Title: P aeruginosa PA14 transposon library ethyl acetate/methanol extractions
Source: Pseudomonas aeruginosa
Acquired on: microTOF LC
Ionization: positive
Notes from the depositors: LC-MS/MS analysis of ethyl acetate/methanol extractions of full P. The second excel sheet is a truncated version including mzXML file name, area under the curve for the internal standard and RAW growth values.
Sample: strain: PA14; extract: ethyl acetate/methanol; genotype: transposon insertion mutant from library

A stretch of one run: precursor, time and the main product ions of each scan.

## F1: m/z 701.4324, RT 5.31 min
{"x": [124.1225,135.1074,168.0108,173.1475,229.0680,239.1624,315.1117,316.1108,333.1245,351.1698,379.1701,384.0766,385.2143,409.3002,410.3077,411.0440,503.2435,504.2570,532.3081,534.2623,555.3508,556.3651],
 "intensity": [10,11,8,10,9,10,100,12,19,8,8,9,10,48,16,8,39,11,14,9,26,14]}

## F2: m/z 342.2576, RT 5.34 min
{"x": [145.0572,158.0577,159.0684,162.0577,164.0682,170.1245,172.0796,173.0805,175.0680,186.0950,188.0779,189.0832,198.0914,199.1000,200.1087,212.1052,217.1105,240.1395,245.1141,254.1529,272.2014,324.2381],
 "intensity": [12,10,100,28,12,13,47,13,34,19,22,13,12,14,32,24,15,10,13,26,12,33]}

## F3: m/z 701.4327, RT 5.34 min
{"x": [85.0284,129.0639,187.0638,211.1336,212.1465,239.1679,315.1069,316.1128,333.1206,374.1598,385.2098,409.2936,410.3059,411.3028,451.2994,503.2507,504.2485,531.2860,532.2737,555.3527,556.3439,600.8417],
 "intensity": [12,7,11,15,7,18,100,13,8,6,7,88,18,7,6,44,11,13,7,31,12,6]}

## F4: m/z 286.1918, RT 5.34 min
{"x": [146.0570,147.0721,148.0746,159.0673,160.0353,172.0756,174.0652,175.0668,176.0688,184.0818,186.0593,187.0552,188.0728,190.0790,198.0938,200.0753,201.0837,202.0883,203.0986,214.0840,272.2119,284.3329],
 "intensity": [12,12,5,13,5,5,7,100,9,10,53,6,33,5,9,13,11,6,12,6,5,13]}

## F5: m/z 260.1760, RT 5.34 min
{"x": [129.0639,147.0714,159.0691,174.0547,175.0668,176.0725,186.0613,187.0638,188.0798,202.0883,242.1590,258.1534],
 "intensity": [14,19,14,15,100,47,22,17,52,20,13,24]}

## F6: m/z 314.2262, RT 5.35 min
{"x": [119.0759,146.0604,159.0667,170.0951,173.0889,174.0529,175.0620,176.0789,184.0766,185.0997,186.0590,188.0693,189.0761,196.1160,198.0938,199.0550,201.0928,202.0793,203.1041,211.0944,289.2023,312.2129],
 "intensity": [19,46,30,20,15,29,100,37,27,23,68,51,33,15,24,20,17,41,27,21,22,39]}

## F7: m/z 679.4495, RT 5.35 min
{"x": [85.0325,97.1033,111.0515,129.0575,135.1179,153.0592,153.1305,154.1305,159.0691,163.1504,164.1497,171.1396,172.1431,181.1603,199.1719,200.1749,201.0759,217.1798,239.0946,257.1033,275.1176,293.1253],
 "intensity": [12,6,10,11,15,11,91,10,5,47,5,69,8,58,100,11,10,7,25,6,11,8]}

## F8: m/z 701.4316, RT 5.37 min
{"x": [153.1357,175.0651,211.1297,229.8596,239.1657,251.0274,314.1078,315.1088,316.1133,333.1173,334.1318,357.1947,409.2957,410.2950,411.2964,503.2463,504.2610,555.3530,556.3577,571.3213,588.1119,680.5096],
 "intensity": [7,9,26,10,9,9,7,88,15,22,8,17,100,19,7,38,7,26,20,9,8,10]}

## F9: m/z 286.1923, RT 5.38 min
{"x": [130.0650,146.0595,147.0772,155.0665,159.0719,174.0545,175.0661,176.0726,183.0659,184.0965,186.0576,187.0612,188.0770,189.0830,192.0662,196.0711,201.0790,216.1064,254.1478,277.7825,284.1941,284.3327],
 "intensity": [9,8,8,8,11,12,60,15,6,6,100,7,23,14,6,6,16,7,8,6,7,26]}

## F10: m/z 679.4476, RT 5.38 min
{"x": [85.0297,87.0444,111.1144,135.1184,147.0661,153.0589,153.1295,154.1350,157.1212,163.1521,171.0677,171.1404,181.1618,182.1621,189.1513,199.1739,200.1792,217.1857,239.0912,257.1034,275.1056,293.1237],
 "intensity": [14,13,8,16,9,17,67,9,8,50,11,81,100,21,10,73,10,12,11,15,13,9]}

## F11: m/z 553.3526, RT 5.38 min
{"x": [99.0591,169.0451,171.1485,187.0636,197.0990,199.1717,211.1388,212.1345,227.0943,283.2596,339.1259,345.1393,356.1446,357.1906,358.1982,381.2490,407.2794,409.1770,409.2827,410.3074,457.2362,538.3512],
 "intensity": [10,10,12,9,12,8,26,16,10,11,8,8,10,51,15,10,100,11,20,13,8,8]}

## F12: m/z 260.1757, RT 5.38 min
{"x": [143.0754,146.0598,147.0678,158.0695,159.0723,160.0754,162.0656,163.0571,175.0642,176.0739,186.0606,188.0672,189.0786,198.7761,258.1816],
 "intensity": [10,12,9,7,10,7,10,8,100,6,14,9,7,7,10]}

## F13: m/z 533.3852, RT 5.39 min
{"x": [81.0728,83.0874,95.0777,97.0645,99.0845,107.0854,109.1101,125.1343,133.1068,135.1175,137.1339,153.1296,155.1379,161.1360,162.1386,163.1511,171.1450,179.1431,180.1537,181.1619,189.1443,199.1712],
 "intensity": [21,15,10,11,9,11,9,12,11,45,21,100,11,41,11,9,27,35,10,20,13,26]}

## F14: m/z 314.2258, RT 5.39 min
{"x": [146.0682,147.0719,162.0575,172.0782,173.0803,174.0545,175.0690,176.0703,186.0582,188.0719,192.1722,195.0727,196.0801,200.0724,201.0789,202.0881,212.0771,272.2011,273.1695,274.0764,296.3571,312.1952],
 "intensity": [43,23,30,35,33,42,100,26,34,99,23,21,26,65,24,71,23,23,31,31,25,32]}

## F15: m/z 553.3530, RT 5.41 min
{"x": [71.0497,109.1034,187.0579,211.1327,227.1422,229.1449,239.1679,240.1688,241.1577,288.1945,307.1308,329.1631,357.1924,358.1923,407.2778,408.2841,409.2798,423.2122,437.2314,447.2856,448.2838,551.3336],
 "intensity": [10,9,42,100,9,8,7,8,10,8,10,9,63,22,77,22,22,9,9,12,8,9]}

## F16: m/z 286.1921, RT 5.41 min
{"x": [132.0499,146.0626,147.0625,159.0785,160.0754,162.0574,174.0579,175.0657,185.0919,186.0592,188.0735,189.0812,198.0994,200.0673,201.0831,202.0852,210.0950,212.1141,228.1328,270.1750,278.1862,284.3333],
 "intensity": [6,17,6,5,6,13,16,100,6,55,30,15,9,6,6,9,4,5,5,6,8,33]}

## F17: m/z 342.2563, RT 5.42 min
{"x": [129.0202,158.0654,159.0655,172.0828,175.0651,176.0786,183.0744,184.0850,187.0722,187.2292,196.0800,198.0846,201.0653,226.1250,228.1617,304.0441,339.2666,340.0890,340.2594,340.6965],
 "intensity": [60,100,79,31,41,47,48,40,53,40,52,38,52,57,33,33,62,34,64,22]}

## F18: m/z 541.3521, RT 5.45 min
{"x": [85.0285,169.0453,175.0654,186.0539,187.0638,211.1310,225.1509,227.1522,258.1527,260.1540,261.1674,283.2086,284.1619,287.1787,288.1951,306.1735,339.0559,357.1931,371.2116,395.2802,396.2828,539.3635],
 "intensity": [13,17,18,20,20,39,71,16,17,17,13,21,27,13,15,16,14,100,37,64,69,20]}

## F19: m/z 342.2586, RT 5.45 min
{"x": [104.0565,135.1223,147.0680,172.0613,173.0750,175.0907,176.0705,184.0748,186.0539,188.0641,189.0774,198.0967,200.0907,201.0748,209.0987,216.1067,242.1392,245.1541,254.0567,283.2493,340.2298],
 "intensity": [27,27,52,18,41,29,34,42,25,48,100,58,33,35,33,38,56,29,35,37,76]}

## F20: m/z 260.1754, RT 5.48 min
{"x": [104.0502,130.0654,133.0558,146.0621,147.0743,153.0257,159.0720,162.0499,175.0663,176.0663,186.0588,187.0554,188.0717,192.0668,200.0730,204.0964,258.1833],
 "intensity": [19,11,12,12,17,12,12,14,100,29,12,13,28,10,9,10,23]}

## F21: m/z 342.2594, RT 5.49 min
{"x": [93.0687,123.1235,146.0618,158.0660,159.0694,168.0856,170.0666,175.0618,176.0708,184.0770,186.0629,188.0750,201.0841,210.0958,215.0868,217.1391,236.1167,240.2388,288.2064,340.2419],
 "intensity": [24,25,30,26,19,31,18,58,28,19,21,69,28,21,29,19,23,19,25,100]}

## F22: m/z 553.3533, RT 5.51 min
{"x": [123.0174,159.0694,169.0555,183.0061,187.0685,211.1354,212.1322,246.0336,246.1036,252.1505,266.1569,271.2087,287.0927,357.1890,358.1895,382.2557,383.1957,385.2250,407.2807,408.2885,409.2958,506.3911],
 "intensity": [5,5,11,5,10,64,14,6,5,5,6,5,5,39,7,6,8,5,100,22,24,6]}

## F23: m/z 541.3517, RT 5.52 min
{"x": [153.1204,161.1342,186.0454,197.1143,211.1288,225.1395,258.1515,260.1736,261.1987,266.1881,272.2019,331.1912,357.1931,371.2134,372.1927,395.2810,396.2712,397.2944,475.7549,497.2785,525.2988,538.4026],
 "intensity": [12,8,10,8,43,12,8,9,9,10,11,10,39,20,10,100,10,8,10,10,10,13]}

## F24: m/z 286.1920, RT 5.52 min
{"x": [128.0523,147.0605,156.0767,158.0580,159.0703,161.0533,162.0580,172.0843,173.0808,174.0603,175.0665,176.0683,185.0816,186.0569,187.0683,188.0722,189.0803,201.0782,202.0916,223.1068,225.1203,284.3359],
 "intensity": [10,8,7,10,13,14,6,10,16,14,100,34,7,84,6,37,20,10,15,7,8,29]}

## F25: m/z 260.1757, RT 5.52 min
{"x": [145.0959,146.0619,147.0707,159.0712,172.0843,175.0623,176.0722,186.0541,188.0768,202.0525,245.1046,258.1563],
 "intensity": [42,34,45,49,20,88,100,36,22,29,24,42]}

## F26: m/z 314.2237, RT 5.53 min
{"x": [84.0849,95.0531,146.0650,159.0694,172.0759,173.0892,174.0593,175.0668,186.0623,187.0554,188.0681,189.0835,202.0887,210.0865,212.0963,215.0868,216.0977,236.1069,240.1400,264.1742,270.1758,312.2006],
 "intensity": [30,82,35,42,50,27,26,100,46,25,29,65,35,44,30,30,27,32,38,43,30,61]}

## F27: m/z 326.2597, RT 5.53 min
{"x": [81.0730,105.0735,146.0188,147.0373,159.0679,160.0759,168.0913,172.0806,173.0836,174.0718,184.0894,185.0880,186.0923,190.0402,191.0433,195.0555,196.1788,203.0232,232.1080,245.0347,273.1598,281.1508],
 "intensity": [11,15,14,13,100,15,15,42,27,17,29,23,13,22,15,12,18,12,14,12,14,16]}

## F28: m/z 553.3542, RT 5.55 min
{"x": [85.0226,87.0446,169.0520,185.0164,187.0590,211.1336,212.1358,239.1601,245.1042,263.0457,268.1779,329.1190,357.1912,358.1971,359.1948,407.2785,407.4418,408.2839,409.2956,437.2190,459.2702,465.2595],
 "intensity": [4,3,4,3,9,67,7,10,5,5,4,4,100,16,8,85,3,15,11,5,3,4]}

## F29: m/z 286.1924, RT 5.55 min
{"x": [130.0652,146.0606,147.0705,157.0496,159.0691,162.0496,170.1079,175.0656,176.0705,186.0588,187.0563,188.0715,189.0833,198.0939,200.0764,201.1030,202.0975,214.0874,215.1239,268.1779,270.1965,284.3294],
 "intensity": [12,9,14,9,17,10,9,100,33,61,24,64,18,10,18,9,10,13,15,11,9,91]}

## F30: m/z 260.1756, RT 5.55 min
{"x": [146.0602,147.0747,156.1800,174.0548,175.0630,186.0728,187.1075,189.0833,202.0885,258.0860],
 "intensity": [14,18,8,12,100,16,9,10,10,11]}
